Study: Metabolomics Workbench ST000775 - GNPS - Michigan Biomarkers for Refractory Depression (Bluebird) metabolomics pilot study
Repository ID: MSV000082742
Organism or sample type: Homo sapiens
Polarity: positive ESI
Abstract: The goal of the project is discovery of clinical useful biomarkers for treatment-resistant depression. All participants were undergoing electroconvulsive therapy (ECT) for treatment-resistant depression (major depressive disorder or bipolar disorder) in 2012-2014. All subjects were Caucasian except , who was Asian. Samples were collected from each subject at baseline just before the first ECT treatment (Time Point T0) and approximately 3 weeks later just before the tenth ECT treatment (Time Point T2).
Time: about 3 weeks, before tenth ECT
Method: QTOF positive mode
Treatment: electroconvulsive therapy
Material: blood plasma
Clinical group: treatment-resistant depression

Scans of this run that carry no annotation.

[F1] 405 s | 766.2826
Dominant (>50%): 184.0735 625.5215
Minor (5-20%): 526.3365 577.5315
Trace (<5%): 185.0791 186.0827 707.4987 764.1429

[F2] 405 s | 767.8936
Dominant (>50%): 184.0733
Major (20-50%): 626.5247
Minor (5-20%): 185.0781 758.5685 760.5913
Trace (<5%): 627.5307 708.5056 758.5985

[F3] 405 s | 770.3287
Dominant (>50%): 184.0740 760.5880 761.5901 762.5940
Minor (5-20%): 185.0762 763.5946
Trace (<5%): 186.0781

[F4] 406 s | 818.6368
Dominant (>50%): 760.5848
Minor (5-20%): 184.0739

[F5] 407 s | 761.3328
Dominant (>50%): 184.0735
Major (20-50%): 185.0758
Minor (5-20%): 125.0003 184.9634 759.1498
Trace (<5%): 86.0978 184.8507 496.3393 497.3430

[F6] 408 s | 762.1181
Dominant (>50%): 184.0736
Major (20-50%): 185.0766
Minor (5-20%): 125.0001 186.0778
Trace (<5%): 86.0978 759.1472

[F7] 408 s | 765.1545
Dominant (>50%): 184.0729 186.0771
Major (20-50%): 185.0773 579.5331 580.5385
Minor (5-20%): 187.0799 760.5804 761.5911
Trace (<5%): 125.0006 762.6120

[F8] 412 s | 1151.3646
Dominant (>50%): 184.0728 760.5741 760.5979 782.5777 786.5955 834.6011
Major (20-50%): 782.5460 783.5758 1151.3611
Minor (5-20%): 748.5881 761.5638 761.5946 762.5872 762.6340 780.6007 787.6079 787.6306 788.5961 788.6248 810.6218 811.6078 957.6190

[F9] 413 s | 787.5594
Dominant (>50%): 184.0739
Major (20-50%): 185.0764
Minor (5-20%): 125.0007 184.9636 785.0828
Trace (<5%): 86.0980 184.8507 525.3743 604.5338

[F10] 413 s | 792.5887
Dominant (>50%): 651.5331 792.5798
Minor (5-20%): 184.0738

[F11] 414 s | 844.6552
Dominant (>50%): 786.6005
Minor (5-20%): 184.0742 844.6509

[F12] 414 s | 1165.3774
Dominant (>50%): 758.5825 786.6041 787.6019
Major (20-50%): 184.0731 734.5858 760.5831 786.5699 810.6057 1165.3727
Minor (5-20%): 734.5579 756.5925 758.5480 761.5638 761.6281 762.6021 783.5700 786.6453 787.5692 787.6341 791.6421 808.5743 810.6384

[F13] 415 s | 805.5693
Dominant (>50%): 805.5710
Minor (5-20%): 184.0723 502.3297 506.3588 603.5267
Trace (<5%): 185.0756 186.0788 503.3452 504.3114 504.3493 605.1835 663.4364 664.2667 718.5900 746.5345 765.4568 782.5563 784.5773 786.5896 786.6094 787.6337 802.9977

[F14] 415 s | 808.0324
Dominant (>50%): 184.0736 786.6003 787.6020
Major (20-50%): 788.6069
Minor (5-20%): 185.0760 625.5178 749.5081
Trace (<5%): 603.5425

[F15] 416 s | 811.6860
Dominant (>50%): 184.0735
Major (20-50%): 185.0763
Minor (5-20%): 124.9997 809.0054
Trace (<5%): 184.9628 525.3740

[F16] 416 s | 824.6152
Dominant (>50%): 824.6099
Minor (5-20%): 184.0731 765.4780
Trace (<5%): 162.9531 641.4767 821.9655

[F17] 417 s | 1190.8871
Dominant (>50%): 786.5980 808.5823 809.5792
Major (20-50%): 787.5995 1190.8892
Minor (5-20%): 184.0727 749.5101 774.5982 810.6001

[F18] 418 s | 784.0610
Dominant (>50%): 184.0741
Minor (5-20%): 185.0773

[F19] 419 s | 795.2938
Dominant (>50%): 786.6010
Major (20-50%): 184.0747 787.6043

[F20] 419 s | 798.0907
Dominant (>50%): 184.0744 786.5990 787.6025
Minor (5-20%): 185.0781 625.5203 626.5208 749.5096 750.5170 798.0921
Trace (<5%): 603.5378 788.6109

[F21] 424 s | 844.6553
Dominant (>50%): 786.5988
Minor (5-20%): 184.0740 844.6517

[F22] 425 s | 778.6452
Dominant (>50%): 720.5919
Minor (5-20%): 184.0739 637.5549

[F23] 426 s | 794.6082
Dominant (>50%): 794.5988
Major (20-50%): 653.5507
Minor (5-20%): 184.0740

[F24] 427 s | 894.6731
Dominant (>50%): 836.6151
Minor (5-20%): 184.0736 894.6641

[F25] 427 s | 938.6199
Dominant (>50%): 744.5917
Major (20-50%): 938.6177
Minor (5-20%): 184.0744

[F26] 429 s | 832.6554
Dominant (>50%): 774.6024
Minor (5-20%): 184.0731 649.5146 773.5107

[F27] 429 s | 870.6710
Dominant (>50%): 812.6138
Minor (5-20%): 184.0735 870.6682

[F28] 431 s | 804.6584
Dominant (>50%): 746.6054
Minor (5-20%): 184.0738 804.6559
Trace (<5%): 253.0895

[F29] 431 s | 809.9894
Dominant (>50%): 184.0734
Minor (5-20%): 626.5345 750.5093
Trace (<5%): 616.1888 624.5651 749.5369 781.6228

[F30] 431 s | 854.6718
Dominant (>50%): 796.6185
Minor (5-20%): 184.0734 795.6068 854.6663

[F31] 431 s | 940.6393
Dominant (>50%): 746.6066
Major (20-50%): 940.6289
Minor (5-20%): 184.0748
Trace (<5%): 371.0569 389.0641

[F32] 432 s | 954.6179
Dominant (>50%): 760.6042
Major (20-50%): 954.6279
Minor (5-20%): 184.0731 759.6328

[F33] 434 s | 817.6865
Dominant (>50%): 759.6356
Major (20-50%): 184.0740 817.6791
Minor (5-20%): 758.5181 759.5499

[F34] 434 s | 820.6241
Dominant (>50%): 762.5996 820.6253
Minor (5-20%): 184.0745

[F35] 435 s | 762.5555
Dominant (>50%): 184.0743
Minor (5-20%): 125.0010 760.1598
Trace (<5%): 86.0980 510.3564

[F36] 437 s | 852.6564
Dominant (>50%): 794.6065
Major (20-50%): 852.6552
Minor (5-20%): 184.0736

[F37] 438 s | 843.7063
Dominant (>50%): 785.6536
Major (20-50%): 184.0739
Minor (5-20%): 785.5831

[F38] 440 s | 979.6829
Dominant (>50%): 785.6525
Minor (5-20%): 184.0741 979.6826

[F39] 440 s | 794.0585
Dominant (>50%): 184.0746 788.6186
Major (20-50%): 735.5606
Minor (5-20%): 125.0012 185.0796 504.3506 524.3751 653.5452 735.5238 794.0577
Trace (<5%): 589.5602 605.5441 735.6064 748.4506 775.5481

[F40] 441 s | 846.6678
Dominant (>50%): 788.6148
Minor (5-20%): 184.0742 846.6638

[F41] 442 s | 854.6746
Dominant (>50%): 796.6216
Minor (5-20%): 184.0737 854.6757

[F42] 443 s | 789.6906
Dominant (>50%): 184.0742
Major (20-50%): 185.0769
Minor (5-20%): 125.0010 184.9641 787.0917
Trace (<5%): 86.0984 525.3741

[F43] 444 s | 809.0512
Dominant (>50%): 184.0736 625.5807 749.5632
Major (20-50%): 748.5626
Minor (5-20%): 603.5905 624.5823 625.5134 625.5440 626.5306 667.5712 749.5139 749.6085 750.5569 774.5889 784.5829 788.6137 789.6343 806.0391
Trace (<5%): 146.9821 185.0736 605.5356 624.5616

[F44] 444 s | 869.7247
Dominant (>50%): 811.6677
Minor (5-20%): 184.0738 869.7126

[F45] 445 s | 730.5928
Dominant (>50%): 589.5537
Major (20-50%): 338.2775
Minor (5-20%): 337.2746 339.2785 392.2944 393.2943 394.3000

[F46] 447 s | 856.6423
Dominant (>50%): 798.6342 856.6463
Minor (5-20%): 184.0740 797.6246

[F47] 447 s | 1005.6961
Dominant (>50%): 811.6661
Major (20-50%): 1005.6914
Minor (5-20%): 184.0736 811.5923

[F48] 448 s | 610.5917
Dominant (>50%): 610.5883
Minor (5-20%): 59.0623 534.5254 575.4975
Trace (<5%): 264.2704 282.2780 283.2487 311.2587 315.2779 337.2635 341.2928 548.5684 552.4036 562.5980 592.5708 593.5128 608.6137

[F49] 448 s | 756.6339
Dominant (>50%): 738.6216
Major (20-50%): 236.2386 576.5676
Minor (5-20%): 184.0726 264.2687 558.5674 615.5679

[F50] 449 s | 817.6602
Dominant (>50%): 759.5706
Major (20-50%): 184.0741
Minor (5-20%): 185.0764 758.5855
Trace (<5%): 186.0781 811.6790

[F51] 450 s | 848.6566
Dominant (>50%): 848.6507
Minor (5-20%): 184.0737 790.6214
Trace (<5%): 789.6195 845.9296

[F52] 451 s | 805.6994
Dominant (>50%): 184.0734
Major (20-50%): 747.6043
Minor (5-20%): 746.5994 774.6508 788.6118 800.6804
Trace (<5%): 664.5746 773.6608 796.6304 799.6712 803.0872

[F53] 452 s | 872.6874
Dominant (>50%): 814.6315
Minor (5-20%): 184.0737

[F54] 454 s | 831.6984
Dominant (>50%): 773.6498 831.6896
Major (20-50%): 184.0733

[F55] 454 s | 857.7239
Dominant (>50%): 799.6539
Minor (5-20%): 184.0728
Trace (<5%): 798.6332

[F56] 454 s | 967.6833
Dominant (>50%): 773.6492
Major (20-50%): 967.6823
Minor (5-20%): 184.0733

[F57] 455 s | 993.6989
Dominant (>50%): 799.6588
Major (20-50%): 993.6843
Minor (5-20%): 184.0730

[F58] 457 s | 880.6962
Dominant (>50%): 822.6375
Minor (5-20%): 184.0736

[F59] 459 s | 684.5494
Dominant (>50%): 339.2917
Major (20-50%): 649.5272 667.4662
Minor (5-20%): 109.1065 195.0331 293.2238 311.2356 341.0082 385.2739 411.3084 429.0923 439.3466 467.3738 537.4831 611.4162 649.4977 667.5014 667.5295 667.5548
Trace (<5%): 425.3191 498.2951 523.4805

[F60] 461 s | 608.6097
Dominant (>50%): 496.2636 552.3223 608.6072
Major (20-50%): 59.0621 440.2036 495.2679
Minor (5-20%): 313.2699 327.0968 328.0732 369.3582 384.1561 439.2072 440.2291 496.2979
Trace (<5%): 133.0884 337.2724 369.3473 383.1437 414.2476 550.4393 551.3237
